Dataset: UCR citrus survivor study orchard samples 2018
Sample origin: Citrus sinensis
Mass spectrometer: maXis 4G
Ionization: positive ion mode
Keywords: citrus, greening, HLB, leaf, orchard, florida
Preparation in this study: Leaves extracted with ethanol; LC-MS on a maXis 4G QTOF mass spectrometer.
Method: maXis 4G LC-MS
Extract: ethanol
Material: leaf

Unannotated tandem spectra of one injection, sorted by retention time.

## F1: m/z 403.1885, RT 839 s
Peak m/z = 123.0410 137.0570 137.0897 271.1176 335.1270 364.0569 401.1630 401.2182 401.2976 403.1938
abundance = 0.96 0.29 0.27 0.35 0.45 0.30 0.29 0.33 0.48 1.00

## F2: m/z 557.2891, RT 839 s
Peak m/z = 123.0395 137.0582 181.0762 237.1135 251.0909 293.1432 311.1461 425.2176 555.2755 557.2939
abundance = 0.75 0.76 0.42 0.57 0.49 0.54 0.42 0.52 0.99 1.00

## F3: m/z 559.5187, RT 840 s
Peak m/z = 123.0441 197.0758 239.0954 257.1532 291.1177 528.1218 556.2766 557.2560 557.3086 559.5207
abundance = 0.11 0.14 0.10 0.10 0.11 0.10 0.13 0.16 0.19 1.00

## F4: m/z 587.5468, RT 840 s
Peak m/z = 123.0425 137.0583 195.0940 197.0794 237.1239 323.1440 585.2846 585.4504 585.4885 587.5521
abundance = 0.12 0.20 0.10 0.14 0.10 0.11 0.10 0.11 0.10 1.00

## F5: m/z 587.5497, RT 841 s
Peak m/z = 237.1070 253.1087 325.1659 345.2521 349.1439 475.2998 585.2773 585.4470 585.5536 587.5499
abundance = 0.22 0.15 0.12 0.16 0.14 0.11 0.24 0.14 0.16 1.00

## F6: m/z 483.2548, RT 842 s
Peak m/z = 123.0456 151.0719 235.0909 237.1074 251.0696 291.1521 293.1873 295.1380 371.7755 481.2403
abundance = 0.30 0.20 0.19 0.41 0.20 0.29 0.18 0.25 0.18 1.00

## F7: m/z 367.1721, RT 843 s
Peak m/z = 123.0417 137.0583 163.0704 181.0845 220.1077 237.1100 293.1290 365.1586 365.1971 367.1767
abundance = 0.30 0.17 0.19 0.23 0.22 0.50 0.35 0.89 0.35 1.00

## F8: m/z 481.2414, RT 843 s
Peak m/z = 123.0427 177.0881 221.1160 223.0942 251.0645 279.1562 365.1657 479.2255 479.2726 481.2447
abundance = 0.40 0.22 0.31 0.27 0.71 0.25 0.23 0.36 0.24 1.00

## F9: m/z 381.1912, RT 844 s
Peak m/z = 123.0397 193.0884 201.0519 203.0331 229.0873 237.1048 257.0747 313.1451 379.1740 381.1927
abundance = 0.24 0.19 0.17 0.22 0.15 0.19 0.24 0.72 0.23 1.00

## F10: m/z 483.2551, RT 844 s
Peak m/z = 123.0451 179.1039 237.1126 272.0469 277.9020 323.1827 335.2218 353.1942 481.2456 483.2549
abundance = 0.14 0.15 0.22 0.13 0.13 0.15 0.15 0.24 0.92 1.00

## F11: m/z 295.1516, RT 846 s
Peak m/z = 90.9754 158.9643 179.0672 195.0968 226.9551 235.1295 237.1072 293.1405 293.1671 295.1514
abundance = 0.24 0.24 0.14 0.16 0.09 0.10 0.18 0.13 0.08 1.00

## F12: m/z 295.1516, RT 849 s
Peak m/z = 90.9768 158.9627 166.0892 177.0901 193.0895 207.0148 235.9966 237.1112 247.9700 295.1497
abundance = 0.20 0.13 0.11 0.15 0.22 0.12 0.11 0.40 0.14 1.00
